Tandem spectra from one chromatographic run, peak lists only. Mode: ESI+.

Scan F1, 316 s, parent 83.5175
top: 56.0502 | high: 66.4656

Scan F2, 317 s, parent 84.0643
top: 56.0502 | low: 54.9783

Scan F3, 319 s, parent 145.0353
top: 122.0193 | mid: 60.9871 / 78.9975 / 97.0079 / 104.0088 / 121.9663 / 145.0351 | low: 62.9297 / 84.9601 / 99.0035 / 120.0237

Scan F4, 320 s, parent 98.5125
top: 56.9655 | low: 70.0658

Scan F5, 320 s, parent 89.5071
top: 72.0813 | high: 61.0291 | mid: 51.7231 / 69.2881 / 71.5554 / 72.0449

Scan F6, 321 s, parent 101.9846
top: 56.9655 | high: 79.0184 / 88.0236 | mid: 70.0132

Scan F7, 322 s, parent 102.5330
top: 56.9655 | high: 79.0184 / 88.0236 | mid: 70.0132

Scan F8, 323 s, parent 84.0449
top: 84.0448 | high: 56.0502

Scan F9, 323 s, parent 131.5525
top: 99.0036 / 122.0193 | high: 86.0968 | mid: 78.9976 / 80.9931 / 97.0079 | low: 60.9871 / 69.0705 / 104.0090

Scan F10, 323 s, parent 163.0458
top: 140.0298 / 163.0457 | high: 139.9822 | mid: 80.9455 / 84.9601 / 105.0338 / 116.9663 / 122.0190 / 138.0340

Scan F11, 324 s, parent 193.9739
top: 135.0440 | high: 58.0658 / 107.0493 | mid: 151.0623 / 166.0859 / 170.9578 | low: 179.0937

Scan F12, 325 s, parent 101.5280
top: 56.9655 | high: 70.0131 / 79.0183 / 88.0235 | low: 59.0610

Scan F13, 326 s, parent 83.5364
top: 56.0502 | high: 53.4472 / 55.4298 / 63.7215 / 71.8785

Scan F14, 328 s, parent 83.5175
top: 56.0502 | high: 58.8661 / 72.8716 / 75.8157

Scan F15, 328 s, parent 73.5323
top: 56.0502 / 70.6826 | high: 57.0342

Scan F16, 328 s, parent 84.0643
top: 56.0502 | mid: 64.9569 / 67.0548 | low: 50.9622

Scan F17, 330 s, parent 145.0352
top: 122.0193 | high: 145.0351 | mid: 60.9872 / 78.9975 / 97.0079 / 121.9662 | low: 62.9297 / 84.9602 / 104.0087 / 140.0298

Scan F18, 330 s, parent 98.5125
top: 56.9655

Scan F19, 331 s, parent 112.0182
top: 56.9655 / 77.0133 / 89.0023 | high: 68.0081 / 86.0184 / 98.0076 | mid: 61.0402 / 88.9528 / 107.9046

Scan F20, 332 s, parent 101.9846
top: 56.9655 | high: 70.0131 / 79.0184 / 88.0236

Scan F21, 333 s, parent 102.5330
top: 56.9655 | high: 79.0184 / 88.0235 | mid: 70.0131

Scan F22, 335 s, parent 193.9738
top: 135.0440 | high: 58.0658 / 107.0493 | low: 56.9654 / 170.9575 / 176.0701

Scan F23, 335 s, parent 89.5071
top: 72.0813 | high: 61.0291 / 72.0447 | mid: 80.9732

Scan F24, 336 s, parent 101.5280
top: 56.9655 | high: 70.0131 / 79.0183 / 88.0235 | low: 59.0610

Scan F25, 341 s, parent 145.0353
top: 122.0193 | high: 145.0352 | mid: 60.9871 / 78.9975 / 97.0079 / 121.9663 | low: 62.9297 / 84.9602 / 104.0090 / 140.0296

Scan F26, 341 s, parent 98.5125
top: 56.9655 | low: 70.9997

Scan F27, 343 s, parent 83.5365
top: 56.0502 | high: 77.9746

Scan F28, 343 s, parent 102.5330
top: 56.9655 | high: 79.0184 / 88.0234 | mid: 70.0131

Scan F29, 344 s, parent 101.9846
top: 56.9655 / 79.0184 | high: 88.0235 | mid: 70.0131

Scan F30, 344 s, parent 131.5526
top: 86.0968 / 122.0193 | high: 99.0036 | mid: 78.9975 / 80.9931 / 97.0080 / 104.0089 | low: 60.9873 / 69.0706 / 120.0239

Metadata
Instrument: Q Exactive Plus
Study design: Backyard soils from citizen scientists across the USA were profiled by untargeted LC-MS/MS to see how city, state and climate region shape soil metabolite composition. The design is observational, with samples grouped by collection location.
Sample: method: C18 reverse phase, positive mode, Q Exactive Plus; state: OK; material: backyard soil; extract: methanol/dichloromethane/ethyl acetate/acetonitrile 1:1:1:1; setting: city: Newalla
Title: Universtiy of Oklahoma USA soils 2019
Tags: soil, citizen science
